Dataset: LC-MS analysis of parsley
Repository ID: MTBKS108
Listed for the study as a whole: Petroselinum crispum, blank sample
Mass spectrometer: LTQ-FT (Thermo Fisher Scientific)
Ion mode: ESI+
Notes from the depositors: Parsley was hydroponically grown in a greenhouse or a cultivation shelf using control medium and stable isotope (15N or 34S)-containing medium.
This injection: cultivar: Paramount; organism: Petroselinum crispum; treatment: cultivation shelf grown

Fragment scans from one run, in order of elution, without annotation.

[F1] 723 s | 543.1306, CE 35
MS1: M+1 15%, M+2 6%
[525.1468,8.8]
[464.7807,3.9]
[445.2010,4.6]
[396.1225,15.4]
[381.1380,100.0]
[363.1467,89.8]
[361.0253,3.4]

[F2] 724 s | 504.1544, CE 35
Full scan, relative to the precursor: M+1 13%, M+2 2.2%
[486.1052,74.2]
[406.1034,71.0]
[357.0243,100.0]
[309.0723,54.4]
[265.2544,25.7]
[148.1523,69.1]

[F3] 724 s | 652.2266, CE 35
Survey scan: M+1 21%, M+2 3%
[635.2099,17.9]
[569.5622,11.9]
[555.2473,7.8]
[549.3383,9.8]
[506.0677,58.3]
[488.0083,32.4]
[487.0442,46.2]
[473.3107,9.8]
[471.0196,16.6]
[449.7558,8.3]
[326.0760,67.4]
[325.0580,100.0]
[310.7306,87.5]
[307.9084,10.5]
[292.9308,23.1]
[289.8645,9.1]
[289.0033,51.4]
[287.8774,14.7]
[212.8325,21.3]

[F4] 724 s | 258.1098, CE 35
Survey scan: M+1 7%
[103.9417,100.0]

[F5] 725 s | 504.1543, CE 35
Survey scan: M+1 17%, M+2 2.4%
[489.2497,39.6]
[486.2635,28.6]
[405.8148,24.7]
[388.3141,20.8]
[368.3118,24.7]
[313.1102,17.0]
[196.7891,18.9]
[148.1269,100.0]

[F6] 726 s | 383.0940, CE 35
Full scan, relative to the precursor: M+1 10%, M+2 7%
[364.9204,78.0]
[364.1602,82.3]
[359.4139,3.9]
[354.3777,2.8]
[346.2316,3.8]
[329.1104,4.9]
[322.0796,22.0]
[321.0291,68.0]
[303.2593,2.3]
[299.3343,3.6]
[293.1137,100.0]
[292.0792,12.0]
[291.2355,8.8]
[284.2113,3.4]
[283.2249,5.4]
[263.2768,3.4]
[251.3125,4.7]
[243.2403,2.6]
[235.2657,9.0]
[224.7753,4.4]
[221.2124,8.1]
[219.0405,2.0]
[214.2521,5.7]
[213.0136,2.4]
[203.0820,8.6]
[151.1334,2.8]

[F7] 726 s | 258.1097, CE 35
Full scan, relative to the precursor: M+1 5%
[103.9388,100.0]

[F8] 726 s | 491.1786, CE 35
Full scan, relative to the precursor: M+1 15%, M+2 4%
[473.1154,11.4]
[447.1512,13.5]
[419.1549,53.5]
[393.1058,81.3]
[375.0732,14.6]
[355.3229,13.4]
[344.0099,24.2]
[240.1339,27.2]
[149.0452,52.1]
[147.9308,100.0]

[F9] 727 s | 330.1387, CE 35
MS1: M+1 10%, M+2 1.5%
[282.1031,4.5]
[274.9408,2.5]
[239.0790,15.1]
[223.0429,3.9]
[210.1052,16.2]
[192.8842,2.1]
[148.0335,100.0]
[129.9543,3.9]

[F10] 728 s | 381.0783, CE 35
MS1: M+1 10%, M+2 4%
[365.0596,73.2]
[364.1959,69.6]
[355.1831,4.3]
[339.1616,5.9]
[323.2188,9.0]
[321.1003,100.0]
[295.1043,5.9]
[293.1126,97.6]
[292.1711,18.1]
[290.8787,36.6]
[285.2131,3.9]
[263.0990,6.5]
[262.1978,4.7]
[251.2440,3.9]
[248.7920,3.5]
[221.0938,17.2]
[203.0157,25.3]
[191.0149,4.3]
[148.1570,10.1]

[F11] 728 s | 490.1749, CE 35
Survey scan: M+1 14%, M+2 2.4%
[473.0302,9.1]
[454.3337,4.5]
[418.9095,7.7]
[393.1306,17.0]
[380.1144,4.9]
[372.2947,5.4]
[362.0238,6.3]
[344.1170,17.3]
[148.9414,23.4]
[147.9869,100.0]

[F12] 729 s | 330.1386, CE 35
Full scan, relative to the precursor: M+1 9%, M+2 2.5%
[311.7502,18.4]
[264.0264,2.5]
[252.7381,2.0]
[251.2592,2.4]
[239.1180,4.2]
[233.9369,2.5]
[210.1252,10.8]
[182.9221,5.7]
[164.9811,2.4]
[157.1324,2.8]
[147.9899,100.0]
[130.0132,9.1]

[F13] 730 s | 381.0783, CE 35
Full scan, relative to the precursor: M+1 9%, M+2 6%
[371.2969,3.4]
[363.2355,17.6]
[362.1350,6.0]
[357.1394,6.0]
[350.0627,3.7]
[336.3697,3.1]
[320.7642,5.2]
[299.9907,4.5]
[291.2377,4.1]
[290.1429,100.0]
[289.2052,9.5]
[281.1475,5.5]
[227.1843,2.2]
[210.0395,3.1]
[183.2374,4.7]
[165.0465,5.8]
[128.9406,2.9]

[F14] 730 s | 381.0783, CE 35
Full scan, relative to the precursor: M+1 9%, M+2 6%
[373.9608,6.8]
[364.9832,27.5]
[364.1078,9.8]
[354.0017,6.8]
[347.3071,4.7]
[322.8726,3.2]
[321.0626,21.5]
[296.1883,8.3]
[294.8963,3.2]
[293.0273,7.1]
[292.2193,22.7]
[291.1235,100.0]
[290.0888,20.0]
[277.1735,3.6]
[273.1614,4.0]
[265.7527,9.6]
[263.0614,5.4]
[245.0397,12.2]
[203.0697,10.5]
[200.9435,6.0]
[188.9805,3.7]
[142.0213,3.6]

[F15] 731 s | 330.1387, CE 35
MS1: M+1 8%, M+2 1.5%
[318.9478,2.4]
[311.3349,6.5]
[239.0811,4.3]
[182.9743,2.7]
[165.0958,2.0]
[147.9571,100.0]
[130.0819,6.2]
[120.0101,2.3]
[102.0361,3.2]

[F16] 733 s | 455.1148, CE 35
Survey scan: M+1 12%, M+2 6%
[418.7888,10.1]
[293.1829,100.0]
[289.8565,6.8]
[249.4855,3.8]

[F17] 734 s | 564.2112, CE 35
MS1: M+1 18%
[416.9783,35.0]
[416.3071,3.3]
[392.2599,3.8]
[324.8921,3.0]
[254.9355,100.0]
[162.9894,4.2]

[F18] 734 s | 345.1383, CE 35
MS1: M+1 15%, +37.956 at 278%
[327.2853,2.1]
[254.1807,2.4]
[182.9427,100.0]
[165.0618,8.6]
[147.0475,11.3]
[128.9868,2.6]

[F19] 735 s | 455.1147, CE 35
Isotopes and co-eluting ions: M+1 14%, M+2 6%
[383.4031,8.5]
[333.2502,24.8]
[308.2656,17.8]
[293.0899,100.0]
[268.2589,7.6]
[221.1775,8.5]

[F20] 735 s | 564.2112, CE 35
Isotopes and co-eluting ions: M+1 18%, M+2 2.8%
[416.9610,42.3]
[392.2545,2.0]
[325.0742,3.6]
[254.9000,100.0]
[162.9171,5.5]

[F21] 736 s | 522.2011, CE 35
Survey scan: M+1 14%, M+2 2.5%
[485.9518,4.0]
[447.2915,3.2]
[395.3206,6.5]
[375.0981,5.1]
[356.2755,8.4]
[340.3124,8.0]
[329.9867,4.1]
[308.2442,5.1]
[299.3543,6.5]
[298.3121,10.6]
[269.2114,2.9]
[192.9857,4.0]
[183.0812,77.6]
[147.9183,100.0]

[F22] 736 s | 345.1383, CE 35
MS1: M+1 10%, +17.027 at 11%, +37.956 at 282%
[327.3057,2.4]
[183.0760,100.0]
[165.0366,11.5]
[146.9593,12.0]

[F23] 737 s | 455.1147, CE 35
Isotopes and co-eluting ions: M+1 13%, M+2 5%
[437.3889,9.6]
[293.1278,100.0]
[242.2216,9.5]
[234.8007,9.5]

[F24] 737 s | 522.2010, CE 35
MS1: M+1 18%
[486.4824,4.7]
[473.6685,6.8]
[416.8317,9.0]
[385.9230,10.4]
[340.2473,12.4]
[287.0795,4.2]
[271.2377,10.7]
[270.2528,5.5]
[254.8721,5.1]
[183.0091,55.4]
[165.0163,9.3]
[147.9827,100.0]

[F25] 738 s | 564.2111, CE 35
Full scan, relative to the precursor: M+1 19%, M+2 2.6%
[416.8542,59.7]
[392.2198,7.2]
[324.9518,4.9]
[255.0666,100.0]
[163.0034,2.2]

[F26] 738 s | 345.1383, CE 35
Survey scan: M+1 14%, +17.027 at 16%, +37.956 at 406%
[326.6678,2.4]
[301.2657,2.1]
[182.9730,100.0]
[165.0147,12.0]
[147.0214,10.0]
[129.0084,2.8]

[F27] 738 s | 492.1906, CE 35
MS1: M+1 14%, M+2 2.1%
[351.3062,2.2]
[346.0834,25.6]
[301.2711,2.0]
[270.8008,2.5]
[183.9226,2.4]
[183.0291,6.3]
[175.1609,2.1]
[149.0068,30.5]
[148.0356,100.0]

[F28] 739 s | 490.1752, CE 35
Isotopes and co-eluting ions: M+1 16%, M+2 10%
[384.7294,34.5]
[379.0919,100.0]
[377.8900,64.1]

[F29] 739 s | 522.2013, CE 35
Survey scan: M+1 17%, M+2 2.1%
[424.0762,13.1]
[423.0968,7.4]
[383.8870,12.1]
[340.1473,15.1]
[324.8895,10.2]
[296.2269,20.4]
[255.2301,19.4]
[242.2251,13.1]
[183.1311,38.7]
[151.1194,6.4]
[149.9529,11.2]
[147.9256,100.0]

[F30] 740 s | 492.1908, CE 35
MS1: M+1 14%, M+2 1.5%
[475.3657,3.1]
[392.3582,5.1]
[369.3679,2.2]
[346.0425,43.0]
[344.9868,2.2]
[301.2812,2.8]
[183.9762,4.4]
[183.0933,9.5]
[149.0670,44.7]
[147.9468,100.0]
